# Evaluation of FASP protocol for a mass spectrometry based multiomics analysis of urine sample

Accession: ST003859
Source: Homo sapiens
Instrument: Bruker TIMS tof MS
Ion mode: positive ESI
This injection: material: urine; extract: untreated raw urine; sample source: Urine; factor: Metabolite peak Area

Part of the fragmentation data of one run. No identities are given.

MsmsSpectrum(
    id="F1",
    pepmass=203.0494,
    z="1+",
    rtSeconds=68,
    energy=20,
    peaks=[(45.0385, 39), (68.0046, 9), (70.0632, 100), (77.8897, 9), (80.9459, 49)]
)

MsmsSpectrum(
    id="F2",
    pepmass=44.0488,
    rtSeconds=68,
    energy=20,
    peaks=[(42.0723, 9), (44.0483, 100)]
)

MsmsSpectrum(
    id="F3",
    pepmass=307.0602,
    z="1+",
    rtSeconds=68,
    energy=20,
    peaks=[(74.0232, 9), (80.9464, 13), (128.0714, 7), (136.0461, 100), (137.0438, 10), (137.0692, 11), (144.9037, 7), (159.0056, 8), (173.0542, 14), (185.9583, 6), (187.9871, 10), (194.0058, 16), (196.0027, 6), (196.1025, 13), (219.0438, 9), (261.0782, 7), (265.0780, 11), (291.1466, 7)]
)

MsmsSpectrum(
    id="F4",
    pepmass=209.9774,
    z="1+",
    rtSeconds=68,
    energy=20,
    peaks=[(40.9614, 61), (46.9850, 100), (49.0588, 18), (51.4002, 18), (52.1046, 18), (64.3407, 18), (157.4067, 18)]
)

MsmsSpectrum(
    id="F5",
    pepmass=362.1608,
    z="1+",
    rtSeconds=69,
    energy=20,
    peaks=[(136.0462, 100), (136.9317, 2), (137.0498, 7), (152.0198, 5), (184.0878, 2), (249.1056, 9), (265.0619, 4), (303.0765, 2)]
)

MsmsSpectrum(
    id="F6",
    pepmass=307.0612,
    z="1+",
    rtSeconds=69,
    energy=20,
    peaks=[(57.0330, 4), (58.0642, 5), (62.9800, 4), (80.9487, 5), (82.9449, 4), (136.0457, 100), (137.0422, 4), (152.0113, 4), (154.0583, 3), (187.9875, 8), (188.9900, 4), (192.0120, 5), (194.0015, 3), (195.0229, 14), (205.9962, 3), (212.0387, 5), (264.0504, 3), (289.0933, 5)]
)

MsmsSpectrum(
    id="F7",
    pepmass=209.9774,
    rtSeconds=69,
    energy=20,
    peaks=[(44.1245, 56), (47.8923, 56), (54.4482, 56), (56.2441, 56), (68.7637, 56), (80.6012, 56), (87.4107, 56), (154.5038, 56), (164.1063, 100), (181.7534, 81)]
)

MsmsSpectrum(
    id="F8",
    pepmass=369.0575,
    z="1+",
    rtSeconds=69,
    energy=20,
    peaks=[(45.0513, 17), (61.0389, 25), (114.0646, 33), (125.0217, 14), (132.0740, 15), (136.0453, 100), (137.0415, 13), (137.0509, 31), (142.9464, 73), (151.0443, 14), (154.0190, 9), (155.0116, 11), (249.9915, 16), (256.0011, 20), (256.0887, 22), (257.0714, 13), (307.1647, 15), (369.0581, 14)]
)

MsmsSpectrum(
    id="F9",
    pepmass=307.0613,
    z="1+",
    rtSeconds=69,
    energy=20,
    peaks=[(80.9441, 6), (82.9447, 8), (116.0733, 11), (136.0466, 100), (137.0507, 16), (141.0024, 6), (142.0849, 16), (152.0112, 7), (187.9823, 11), (189.9838, 6), (196.1061, 13), (196.8775, 6), (205.1145, 8), (205.9985, 30), (264.1299, 13), (266.0292, 12), (267.0597, 6), (268.7389, 4)]
)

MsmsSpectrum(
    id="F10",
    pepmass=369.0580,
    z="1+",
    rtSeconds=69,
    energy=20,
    peaks=[(61.0368, 10), (71.0844, 10), (114.0649, 15), (136.0472, 54), (137.0423, 8), (137.0529, 13), (142.9452, 100), (152.0192, 9), (196.8666, 12), (198.8601, 9), (200.0348, 11), (249.9770, 9), (249.9940, 9), (254.8212, 17), (256.0042, 10), (257.0005, 16), (257.0762, 10), (292.1013, 9)]
)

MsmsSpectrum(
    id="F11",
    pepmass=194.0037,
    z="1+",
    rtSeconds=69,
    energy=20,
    peaks=[(59.0787, 100), (66.1101, 12), (116.5211, 12), (123.3522, 12), (124.6175, 12), (157.1308, 12), (188.5498, 12)]
)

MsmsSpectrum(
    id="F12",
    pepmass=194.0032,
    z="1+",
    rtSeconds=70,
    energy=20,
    peaks=[(42.0337, 100), (45.0375, 21), (51.0222, 12), (56.9192, 12), (59.0724, 89), (60.0403, 12), (74.9292, 49), (80.9461, 44), (85.1044, 12), (141.0356, 12), (175.1463, 14), (184.0832, 12)]
)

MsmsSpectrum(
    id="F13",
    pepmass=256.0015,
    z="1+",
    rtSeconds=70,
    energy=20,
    peaks=[(40.9633, 36), (41.9399, 9), (56.9645, 32), (61.0384, 76), (72.0794, 53), (74.9331, 37), (94.9001, 9), (98.9860, 49), (136.0458, 100), (136.9316, 47), (142.9440, 48), (144.1043, 37), (152.9735, 44), (159.0140, 41), (177.0291, 34), (232.9924, 9)]
)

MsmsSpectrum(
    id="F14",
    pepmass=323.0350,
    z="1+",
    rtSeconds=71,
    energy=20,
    peaks=[(40.9599, 61), (44.0494, 41), (45.0447, 11), (50.9370, 7), (62.9814, 35), (69.0313, 39), (84.0782, 36), (96.9201, 100), (105.0278, 42), (114.0651, 32), (126.9691, 23), (135.1405, 7), (152.0175, 59), (175.0733, 31), (177.1677, 7), (207.0199, 26), (209.9769, 58), (221.0039, 36)]
)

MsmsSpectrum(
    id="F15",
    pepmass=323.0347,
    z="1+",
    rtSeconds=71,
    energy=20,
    peaks=[(40.0176, 22), (40.9616, 20), (53.9760, 5), (56.0598, 10), (82.9462, 28), (86.1023, 20), (94.9215, 5), (96.9205, 49), (142.9444, 26), (152.0206, 100), (157.0460, 22), (164.9328, 15), (170.0319, 5), (197.0560, 17), (209.9839, 18), (220.0797, 19), (245.0689, 31), (281.3009, 7)]
)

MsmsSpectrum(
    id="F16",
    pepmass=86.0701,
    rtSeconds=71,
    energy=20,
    peaks=[(59.6221, 100), (63.9366, 100)]
)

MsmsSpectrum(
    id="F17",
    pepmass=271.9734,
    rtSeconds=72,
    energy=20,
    peaks=[(40.5921, 14), (40.9611, 39), (43.0286, 72), (44.0482, 38), (44.9786, 55), (49.6241, 14), (61.0283, 77), (65.9492, 14), (66.0345, 73), (70.0668, 84), (96.0429, 73), (116.0463, 77), (146.0837, 47), (152.0806, 87), (157.0696, 94), (160.0363, 100), (164.0820, 42), (253.0928, 52)]
)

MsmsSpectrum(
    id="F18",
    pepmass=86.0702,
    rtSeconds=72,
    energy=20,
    peaks=[(50.6659, 100), (58.5301, 100), (59.0628, 100), (69.2206, 100), (81.9359, 100)]
)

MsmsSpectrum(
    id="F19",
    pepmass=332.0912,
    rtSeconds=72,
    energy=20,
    peaks=[(61.0467, 67), (105.9963, 46), (110.0692, 46), (136.0472, 100), (176.0305, 97), (180.9006, 55), (196.0605, 43), (206.8205, 42), (210.0749, 49), (211.0114, 41), (212.0616, 51), (212.8421, 52), (214.0540, 46), (227.0548, 46), (244.1268, 90), (254.0964, 42), (274.1238, 48), (314.0813, 51)]
)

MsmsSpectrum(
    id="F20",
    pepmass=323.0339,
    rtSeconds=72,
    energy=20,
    peaks=[(40.9623, 40), (44.0485, 63), (44.8447, 14), (50.9818, 14), (58.7600, 14), (61.0383, 78), (62.7558, 14), (79.7343, 14), (96.9214, 48), (136.0449, 60), (152.0193, 100), (161.0084, 41), (164.9290, 75), (180.9008, 46), (194.9917, 52), (211.9835, 60), (226.1299, 49), (263.9945, 46)]
)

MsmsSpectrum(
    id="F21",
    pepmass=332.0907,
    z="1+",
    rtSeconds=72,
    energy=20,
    peaks=[(40.9602, 40), (54.0130, 7), (62.9827, 22), (64.9675, 7), (66.9074, 7), (85.1003, 32), (115.0365, 40), (136.0442, 100), (141.9838, 15), (159.0501, 35), (210.0710, 12), (211.0532, 28), (230.0839, 50), (254.0609, 34), (255.0589, 21), (270.0944, 28), (296.0643, 35), (332.0907, 55)]
)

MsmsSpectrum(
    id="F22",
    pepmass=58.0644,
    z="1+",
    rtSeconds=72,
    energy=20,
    peaks=[(42.0333, 66), (42.0415, 43), (44.7290, 9), (58.0632, 100)]
)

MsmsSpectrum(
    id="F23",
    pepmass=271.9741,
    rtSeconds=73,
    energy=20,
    peaks=[(46.0367, 45), (46.0677, 78), (47.4799, 9), (55.0169, 36), (71.0465, 100), (81.0279, 9), (85.0871, 17), (91.0392, 51), (96.0423, 83), (110.7198, 9), (112.2516, 69), (158.0268, 22), (160.0334, 94), (164.9997, 50), (176.9316, 38), (183.1115, 38), (210.9631, 34), (229.1004, 30)]
)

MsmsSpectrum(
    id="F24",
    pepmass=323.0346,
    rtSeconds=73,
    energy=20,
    peaks=[(40.9673, 28), (46.0632, 26), (70.0641, 42), (82.9967, 22), (115.0883, 29), (125.0175, 36), (131.0428, 22), (136.0466, 20), (138.0541, 39), (152.0201, 100), (153.0226, 33), (158.0899, 27), (159.9512, 24), (160.0262, 45), (204.0858, 26), (211.0611, 41), (211.9990, 18), (266.0562, 33)]
)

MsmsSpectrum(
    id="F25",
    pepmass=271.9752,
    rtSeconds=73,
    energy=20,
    peaks=[(40.8579, 6), (40.9642, 33), (42.0327, 38), (43.3957, 6), (55.0538, 22), (57.0341, 33), (59.4113, 25), (62.8791, 6), (70.0640, 40), (78.9726, 6), (96.0442, 100), (97.0451, 30), (110.0687, 18), (137.0682, 23), (152.0203, 56), (160.0363, 35), (197.0404, 26), (228.0978, 29)]
)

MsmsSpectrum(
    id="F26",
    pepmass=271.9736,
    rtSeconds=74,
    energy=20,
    peaks=[(40.9653, 27), (43.0535, 31), (44.0495, 23), (53.0021, 22), (57.0331, 20), (60.0442, 24), (96.0425, 100), (110.0704, 17), (123.0536, 26), (133.0243, 30), (136.0479, 23), (157.0703, 23), (158.0285, 15), (158.9168, 23), (186.0715, 19), (188.0365, 36), (208.0674, 19), (215.0532, 23)]
)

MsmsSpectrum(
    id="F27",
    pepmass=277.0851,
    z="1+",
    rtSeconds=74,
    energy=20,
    peaks=[(40.9616, 59), (58.9930, 38), (74.0232, 57), (77.0293, 8), (98.9834, 34), (114.0642, 30), (155.0317, 8), (180.9007, 40), (221.0426, 16), (230.0890, 34), (236.9769, 28), (251.9962, 8), (262.0781, 39), (277.0852, 100)]
)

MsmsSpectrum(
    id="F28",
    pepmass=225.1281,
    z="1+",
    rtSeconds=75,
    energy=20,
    peaks=[(42.0337, 4), (43.0288, 12), (43.0528, 3), (44.0488, 100), (46.0644, 2), (60.0449, 2), (61.0386, 2), (84.0789, 5), (88.0837, 3), (89.0036, 3), (114.0649, 38), (138.0494, 3), (155.0774, 3)]
)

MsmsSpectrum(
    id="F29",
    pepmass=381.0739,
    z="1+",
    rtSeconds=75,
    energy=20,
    peaks=[(40.9634, 68), (46.0644, 85), (114.0625, 100), (134.0533, 63), (136.0452, 40), (144.0326, 39), (152.0075, 75), (152.0166, 52), (158.9232, 47), (164.9275, 77), (176.0629, 67), (204.0522, 52), (235.0282, 41), (251.1082, 41), (263.0534, 47), (268.0871, 97), (276.2694, 49), (305.8817, 45)]
)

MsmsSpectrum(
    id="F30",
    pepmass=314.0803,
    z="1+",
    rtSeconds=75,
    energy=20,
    peaks=[(61.0283, 40), (90.9489, 17), (130.0841, 25), (136.0468, 100), (164.9207, 43), (168.0618, 20), (195.1347, 39), (198.1011, 29), (215.0376, 30), (217.0894, 35), (234.0676, 27), (243.0628, 43), (252.0804, 39), (277.0722, 21), (278.0931, 29), (279.0555, 39), (297.0770, 42), (314.0825, 42)]
)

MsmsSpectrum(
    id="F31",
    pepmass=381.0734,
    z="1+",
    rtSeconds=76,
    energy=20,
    peaks=[(40.9628, 100), (71.0833, 77), (96.9207, 72), (132.0738, 66), (158.0162, 48), (164.9281, 89), (170.0221, 48), (196.8661, 42), (203.0495, 82), (223.0129, 52), (224.0078, 68), (267.1116, 46), (269.0860, 51), (269.1158, 74), (274.8948, 66), (284.0620, 49), (346.0242, 51), (347.0279, 46)]
)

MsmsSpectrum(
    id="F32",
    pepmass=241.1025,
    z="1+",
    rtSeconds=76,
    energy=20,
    peaks=[(43.0405, 79), (46.9860, 43), (61.0408, 68), (69.0661, 33), (70.0349, 50), (83.0591, 54), (83.0701, 14), (84.0460, 100), (101.0950, 12), (104.9748, 12), (129.0677, 49), (132.0916, 34), (138.0525, 39), (180.0602, 61), (185.9980, 18), (215.8543, 12), (230.8668, 12)]
)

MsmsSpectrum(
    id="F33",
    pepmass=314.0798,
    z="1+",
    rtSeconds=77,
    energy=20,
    peaks=[(56.9632, 43), (70.0676, 35), (72.9575, 23), (75.0425, 22), (104.9881, 34), (132.9787, 27), (136.0467, 33), (144.1002, 35), (164.9184, 50), (164.9303, 25), (194.9220, 34), (197.1020, 26), (200.0678, 26), (202.0781, 28), (211.0547, 29), (252.0564, 24), (252.0773, 49), (314.0780, 100)]
)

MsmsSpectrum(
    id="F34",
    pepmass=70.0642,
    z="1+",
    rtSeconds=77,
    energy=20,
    peaks=[(41.0397, 41), (43.0537, 25), (45.0532, 44), (46.4609, 6), (55.9428, 6), (70.0628, 100)]
)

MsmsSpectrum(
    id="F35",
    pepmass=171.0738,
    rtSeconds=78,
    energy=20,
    peaks=[(41.0378, 61), (42.0330, 100), (47.1750, 10), (54.0327, 97), (57.0708, 62), (69.0677, 13), (69.7919, 10), (76.5335, 10), (81.0432, 61), (83.4380, 10), (85.4789, 10), (85.8950, 10), (95.0592, 51), (95.0632, 57), (96.0690, 39), (124.8650, 10), (125.0690, 29), (135.8302, 10)]
)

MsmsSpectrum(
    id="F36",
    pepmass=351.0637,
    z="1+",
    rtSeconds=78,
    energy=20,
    peaks=[(40.9605, 59), (58.0675, 22), (110.0110, 75), (118.9686, 92), (151.8596, 67), (170.0311, 41), (180.8898, 69), (187.0548, 65), (206.1632, 55), (215.0487, 90), (225.7893, 18), (225.8837, 18), (232.0437, 100), (233.0600, 59), (263.1091, 18), (277.0894, 92), (281.8458, 18), (351.0617, 47)]
)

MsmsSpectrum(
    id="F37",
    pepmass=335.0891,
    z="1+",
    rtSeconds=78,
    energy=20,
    peaks=[(44.0490, 38), (61.0388, 9), (73.0260, 6), (114.0646, 39), (129.0563, 8), (186.0720, 7), (187.0531, 6), (198.0838, 8), (214.0916, 7), (214.8360, 6), (229.0932, 6), (242.0739, 6), (261.1078, 11), (289.1255, 9), (289.1367, 7), (290.1131, 8), (293.0963, 7), (335.0891, 100)]
)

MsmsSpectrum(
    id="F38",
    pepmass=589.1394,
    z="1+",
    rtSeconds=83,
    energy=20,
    peaks=[(57.0686, 45), (130.0482, 52), (136.0392, 47), (142.0299, 49), (177.0339, 47), (180.8916, 51), (211.0664, 49), (227.0385, 52), (238.0329, 44), (255.9887, 65), (267.0320, 42), (289.0368, 50), (298.0469, 73), (364.0579, 67), (535.1110, 100), (571.1298, 66), (572.1290, 66), (589.1390, 60)]
)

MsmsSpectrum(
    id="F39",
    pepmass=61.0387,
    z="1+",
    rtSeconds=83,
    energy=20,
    peaks=[(60.0815, 100)]
)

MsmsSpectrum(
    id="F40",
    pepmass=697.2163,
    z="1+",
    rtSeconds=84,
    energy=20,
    peaks=[(138.0537, 12), (229.1130, 12), (246.0885, 9), (251.0934, 8), (264.0563, 15), (294.1058, 11), (314.0789, 12), (356.9444, 9), (358.0577, 11), (364.0018, 9), (365.0995, 14), (366.1026, 8), (388.1163, 21), (406.1253, 58), (407.1333, 13), (479.1162, 10), (505.9596, 10), (697.2138, 100)]
)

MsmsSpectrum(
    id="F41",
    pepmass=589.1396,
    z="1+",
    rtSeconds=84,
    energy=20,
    peaks=[(126.0519, 40), (130.0476, 66), (140.0146, 50), (164.0695, 39), (216.0223, 52), (229.1140, 49), (243.0424, 66), (268.0941, 47), (274.0876, 60), (278.8593, 38), (281.1152, 38), (364.0556, 86), (506.0995, 82), (536.1147, 45), (553.1203, 56), (554.1225, 47), (571.1295, 100), (589.1400, 97)]
)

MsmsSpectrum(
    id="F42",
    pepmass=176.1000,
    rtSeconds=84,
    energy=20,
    peaks=[(41.0385, 43), (43.0165, 21), (43.0288, 70), (44.0497, 17), (44.0532, 17), (45.0323, 31), (47.6154, 3), (56.0309, 30), (57.1531, 3), (60.0543, 72), (65.6445, 3), (70.0655, 20), (70.0770, 18), (71.0481, 100), (71.1203, 9), (73.0284, 20), (74.0059, 11), (130.0947, 8)]
)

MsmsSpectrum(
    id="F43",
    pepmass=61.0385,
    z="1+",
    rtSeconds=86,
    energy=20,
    peaks=[(47.5904, 100)]
)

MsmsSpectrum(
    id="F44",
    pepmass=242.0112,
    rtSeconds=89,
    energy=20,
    peaks=[(42.0328, 10), (44.9784, 100), (45.9854, 11), (46.9945, 19), (47.9901, 28), (55.0166, 23), (56.0484, 21), (57.0533, 13), (68.0487, 11), (70.0634, 16), (74.0046, 55), (76.0391, 9), (78.9659, 44), (82.0651, 8), (110.0693, 11), (120.0096, 42), (152.9647, 15), (196.0053, 11)]
)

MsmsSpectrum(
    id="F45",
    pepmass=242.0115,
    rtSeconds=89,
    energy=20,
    peaks=[(41.0383, 14), (42.0328, 25), (43.0175, 17), (44.9789, 100), (45.9839, 11), (46.9943, 35), (55.0166, 18), (70.0624, 12), (74.0048, 45), (74.9879, 16), (77.0171, 10), (78.9657, 77), (90.9647, 25), (113.0192, 13), (124.9765, 13), (152.9644, 29), (178.1270, 12), (202.0367, 10)]
)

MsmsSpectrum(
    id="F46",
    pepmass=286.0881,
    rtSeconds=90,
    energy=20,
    peaks=[(44.0483, 8), (53.0381, 7), (67.0414, 7), (68.0476, 10), (110.0579, 100), (112.0368, 5), (114.0637, 20), (114.0892, 10), (116.9901, 7), (121.0053, 9), (143.1166, 6), (144.0607, 10), (144.1006, 22), (144.1212, 5), (149.0547, 6), (149.1073, 9), (268.0375, 9), (270.0681, 6)]
)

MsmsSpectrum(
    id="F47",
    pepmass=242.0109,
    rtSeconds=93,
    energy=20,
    peaks=[(42.0342, 20), (43.0170, 29), (44.9785, 100), (45.9872, 12), (46.9949, 30), (47.0087, 11), (55.0179, 13), (56.0483, 15), (68.0486, 16), (70.0642, 11), (74.0051, 51), (74.9872, 19), (78.9653, 35), (90.9652, 14), (120.0093, 16), (152.9627, 11), (180.9830, 10), (184.6343, 14)]
)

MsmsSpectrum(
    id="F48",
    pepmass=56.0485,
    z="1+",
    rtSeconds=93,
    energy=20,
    peaks=[(48.9587, 100)]
)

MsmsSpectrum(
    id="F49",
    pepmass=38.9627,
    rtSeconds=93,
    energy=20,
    peaks=[(48.1821, 100), (50.0168, 100), (55.4338, 100), (58.8214, 100), (63.3423, 100), (165.8402, 100), (170.5569, 100), (213.4916, 100), (215.9189, 100), (217.7009, 100), (221.7781, 100), (236.9725, 100), (251.0390, 100), (275.6870, 100), (280.2043, 100), (285.6928, 100), (366.8434, 100), (370.0172, 100)]
)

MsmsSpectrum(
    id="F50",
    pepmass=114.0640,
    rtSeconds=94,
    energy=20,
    peaks=[(41.0376, 56), (44.0491, 67), (55.0530, 84), (56.0484, 60), (57.0616, 100), (79.4426, 12), (89.3343, 12), (104.3863, 13), (108.9966, 12)]
)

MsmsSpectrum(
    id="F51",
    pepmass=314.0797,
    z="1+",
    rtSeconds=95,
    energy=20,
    peaks=[(44.0136, 28), (55.9554, 41), (59.9591, 86), (98.9730, 47), (115.0464, 58), (118.0823, 42), (121.0363, 38), (122.0046, 49), (125.0444, 49), (139.0466, 100), (150.0585, 39), (154.1190, 62), (205.0548, 31), (211.0550, 33), (224.0376, 66), (253.0772, 49), (272.1253, 48), (314.0788, 47)]
)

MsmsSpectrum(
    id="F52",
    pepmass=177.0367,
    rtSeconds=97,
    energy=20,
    peaks=[(43.0288, 92), (43.0524, 100), (44.0360, 96), (70.0643, 85), (148.3575, 13), (168.0212, 13), (171.4983, 13)]
)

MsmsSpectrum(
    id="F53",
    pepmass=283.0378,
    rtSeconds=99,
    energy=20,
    peaks=[(43.0539, 39), (45.0325, 98), (46.0367, 44), (46.0649, 65), (55.0147, 57), (55.0531, 34), (61.0394, 51), (72.0800, 65), (74.0229, 40), (116.0331, 42), (120.9934, 34), (122.0239, 47), (126.0182, 31), (143.0311, 41), (159.0890, 31), (162.0191, 100), (169.0500, 31), (177.9988, 28)]
)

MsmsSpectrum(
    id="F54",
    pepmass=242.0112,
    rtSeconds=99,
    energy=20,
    peaks=[(42.0334, 13), (44.9785, 100), (44.9930, 16), (46.9941, 43), (56.0482, 30), (57.0447, 11), (59.0492, 12), (68.0493, 16), (70.0645, 13), (74.0053, 75), (74.9888, 16), (78.9667, 37), (83.0852, 13), (90.9648, 16), (96.0443, 13), (120.0088, 38), (130.9995, 11), (152.9655, 24)]
)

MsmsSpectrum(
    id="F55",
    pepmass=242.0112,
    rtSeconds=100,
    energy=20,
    peaks=[(42.0325, 13), (43.0413, 11), (44.9787, 100), (46.9948, 32), (55.0192, 11), (57.0674, 12), (69.0324, 18), (70.0641, 25), (71.0676, 16), (73.0292, 11), (74.0048, 29), (75.0064, 11), (78.9670, 20), (120.0095, 13), (122.0051, 15), (134.0703, 13), (152.9655, 19), (158.1153, 13)]
)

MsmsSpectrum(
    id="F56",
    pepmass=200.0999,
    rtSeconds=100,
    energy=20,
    peaks=[(42.0336, 72), (43.0167, 38), (43.0266, 48), (46.0313, 29), (48.5406, 9), (48.7160, 9), (55.0529, 54), (60.0425, 63), (68.0475, 41), (70.6652, 13), (97.0452, 31), (112.0868, 100), (142.0566, 41), (170.3807, 26), (171.0682, 29), (200.1011, 39)]
)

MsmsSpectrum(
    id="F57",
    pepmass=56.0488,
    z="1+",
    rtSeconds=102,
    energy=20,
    peaks=[(41.5652, 100)]
)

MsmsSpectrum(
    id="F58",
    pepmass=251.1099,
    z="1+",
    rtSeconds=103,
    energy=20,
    peaks=[(40.9599, 27), (44.9787, 48), (46.0635, 58), (53.0369, 100), (58.0307, 49), (58.9929, 45), (67.0535, 20), (71.9296, 39), (95.0104, 54), (96.0365, 11), (119.0339, 55), (131.0503, 40), (140.0483, 52), (144.0647, 37), (157.0050, 51), (165.0074, 11), (192.0973, 46), (206.1266, 51)]
)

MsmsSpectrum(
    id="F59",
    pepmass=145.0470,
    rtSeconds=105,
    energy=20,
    peaks=[(41.0379, 37), (42.0335, 66), (43.0174, 100), (43.0278, 28), (43.0371, 18), (44.0481, 14), (44.9785, 20), (44.9964, 31), (57.0344, 20), (58.0644, 48), (58.0737, 16), (59.0713, 20), (68.0499, 16), (70.0640, 23), (84.0821, 21), (85.0280, 50), (85.0432, 22), (98.0956, 19)]
)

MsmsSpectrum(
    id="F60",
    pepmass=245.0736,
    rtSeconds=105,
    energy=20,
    peaks=[(43.0173, 80), (44.0487, 86), (45.0328, 41), (54.0334, 39), (55.0170, 100), (56.0485, 36), (65.0386, 21), (68.0489, 32), (70.0635, 30), (80.0493, 34), (84.0791, 24), (114.0637, 22), (125.0324, 22), (148.0373, 31), (155.0420, 67), (163.0476, 37), (167.0424, 22), (191.0422, 57)]
)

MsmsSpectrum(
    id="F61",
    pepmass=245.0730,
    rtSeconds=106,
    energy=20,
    peaks=[(41.0378, 37), (42.0328, 41), (43.0173, 25), (44.0482, 24), (53.0380, 33), (54.0328, 100), (55.0176, 61), (56.0486, 58), (61.0271, 32), (68.0486, 22), (82.0282, 41), (125.0328, 59), (148.0373, 23), (155.0438, 25), (166.0486, 23), (167.0423, 87), (179.0419, 35), (191.0439, 28)]
)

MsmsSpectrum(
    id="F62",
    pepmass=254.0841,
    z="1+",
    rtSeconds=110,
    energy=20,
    peaks=[(43.0166, 69), (60.0438, 52), (68.0459, 43), (84.0824, 44), (106.0366, 52), (124.0491, 71), (142.0853, 62), (145.0515, 69), (147.0279, 60), (161.0424, 82), (165.0605, 90), (177.0623, 62), (178.0687, 57), (186.0485, 49), (190.0684, 59), (208.1038, 43), (218.0625, 100), (254.0817, 50)]
)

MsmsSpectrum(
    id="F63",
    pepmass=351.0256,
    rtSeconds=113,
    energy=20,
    peaks=[(41.0418, 53), (43.0173, 34), (44.0476, 58), (45.0342, 44), (57.0332, 72), (60.0791, 72), (60.0851, 42), (61.0087, 37), (61.0383, 40), (84.0422, 37), (94.0275, 35), (98.0590, 37), (110.0592, 34), (140.0134, 50), (147.1104, 38), (155.0557, 37), (171.0631, 41), (186.0215, 100)]
)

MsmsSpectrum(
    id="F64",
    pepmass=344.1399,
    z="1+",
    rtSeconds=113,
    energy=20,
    peaks=[(57.0325, 4), (67.0164, 4), (95.0586, 24), (108.0440, 3), (112.0845, 30), (113.0822, 3), (115.0646, 4), (126.0267, 5), (148.0955, 3), (150.0526, 6), (150.1011, 4), (152.0674, 4), (168.1109, 100), (169.0334, 8), (169.1134, 15), (203.1352, 9), (204.1194, 4), (344.1367, 7)]
)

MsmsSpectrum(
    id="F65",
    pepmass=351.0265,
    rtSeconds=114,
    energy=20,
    peaks=[(60.0428, 73), (70.0652, 42), (74.0043, 55), (85.0270, 94), (86.0948, 47), (114.0369, 37), (123.0436, 31), (123.0552, 39), (129.0315, 42), (132.0850, 35), (134.0414, 48), (141.0538, 30), (152.0676, 40), (154.0472, 42), (158.0404, 46), (171.0601, 91), (186.0199, 100), (306.1247, 33)]
)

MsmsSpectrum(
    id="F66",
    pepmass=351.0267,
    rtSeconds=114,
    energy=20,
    peaks=[(41.0380, 39), (44.0526, 28), (56.0512, 31), (60.0805, 42), (67.0527, 28), (68.0495, 22), (69.0327, 29), (85.0258, 51), (102.9686, 28), (110.0705, 28), (113.0209, 27), (129.0159, 36), (144.0999, 38), (169.0594, 27), (171.0623, 100), (186.0170, 52), (191.0397, 28), (248.9982, 24)]
)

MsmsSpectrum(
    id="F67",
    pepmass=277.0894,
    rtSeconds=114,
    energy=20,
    peaks=[(42.0340, 100), (44.0491, 34), (55.0168, 56), (56.9441, 35), (70.0285, 37), (74.0235, 54), (84.0436, 52), (85.4163, 33), (98.0335, 26), (113.0590, 39), (114.0646, 75), (146.1017, 27), (149.0239, 24), (162.0748, 29), (167.1158, 37), (168.0989, 30), (231.0966, 29), (232.1134, 85)]
)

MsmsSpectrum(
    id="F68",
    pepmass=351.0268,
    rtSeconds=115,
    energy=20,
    peaks=[(43.0177, 43), (53.0381, 32), (54.0386, 27), (56.9643, 29), (59.0711, 37), (60.0792, 42), (68.0477, 49), (70.0640, 31), (85.0278, 75), (142.0306, 31), (144.1000, 67), (167.0425, 31), (177.9973, 27), (180.0142, 46), (184.0791, 28), (186.0195, 100), (261.0333, 35), (308.0409, 28)]
)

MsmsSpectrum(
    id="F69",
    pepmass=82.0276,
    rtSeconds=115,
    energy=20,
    peaks=[(52.9996, 17), (53.0388, 74), (53.4255, 13), (54.0327, 55), (55.0193, 71), (55.0539, 77), (56.0486, 100), (57.6396, 20), (60.9670, 13), (63.0412, 13), (67.0413, 41), (71.8819, 13)]
)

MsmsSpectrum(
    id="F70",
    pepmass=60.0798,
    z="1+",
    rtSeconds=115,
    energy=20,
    peaks=[(48.5406, 100)]
)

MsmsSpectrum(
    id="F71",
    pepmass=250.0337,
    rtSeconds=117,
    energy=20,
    peaks=[(43.0050, 20), (43.0169, 53), (43.0246, 24), (43.0736, 8), (43.1899, 5), (54.0336, 52), (56.7474, 5), (60.9905, 41), (66.4787, 5), (72.0420, 21), (100.0359, 24), (110.0720, 30), (127.0472, 23), (152.0205, 33), (159.0240, 32), (181.0041, 24), (186.0191, 100), (204.0246, 46)]
)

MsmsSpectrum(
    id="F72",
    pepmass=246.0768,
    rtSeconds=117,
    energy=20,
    peaks=[(43.0166, 25), (53.0380, 24), (54.0332, 61), (55.0174, 100), (56.0489, 54), (60.0804, 29), (61.0270, 32), (82.0281, 44), (108.0424, 24), (120.0425, 35), (125.0327, 67), (148.0359, 29), (155.0428, 79), (163.0477, 42), (167.0430, 56), (179.0412, 26), (191.0431, 37), (209.0538, 26)]
)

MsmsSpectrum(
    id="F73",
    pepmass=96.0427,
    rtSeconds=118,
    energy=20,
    peaks=[(40.0182, 50), (42.0338, 100), (68.0486, 71)]
)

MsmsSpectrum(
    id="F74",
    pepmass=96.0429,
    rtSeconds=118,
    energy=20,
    peaks=[(42.0326, 89), (48.6107, 10), (51.0245, 10), (59.5687, 10), (61.7995, 10), (69.0457, 23), (80.1249, 10), (94.2489, 10), (96.0419, 100)]
)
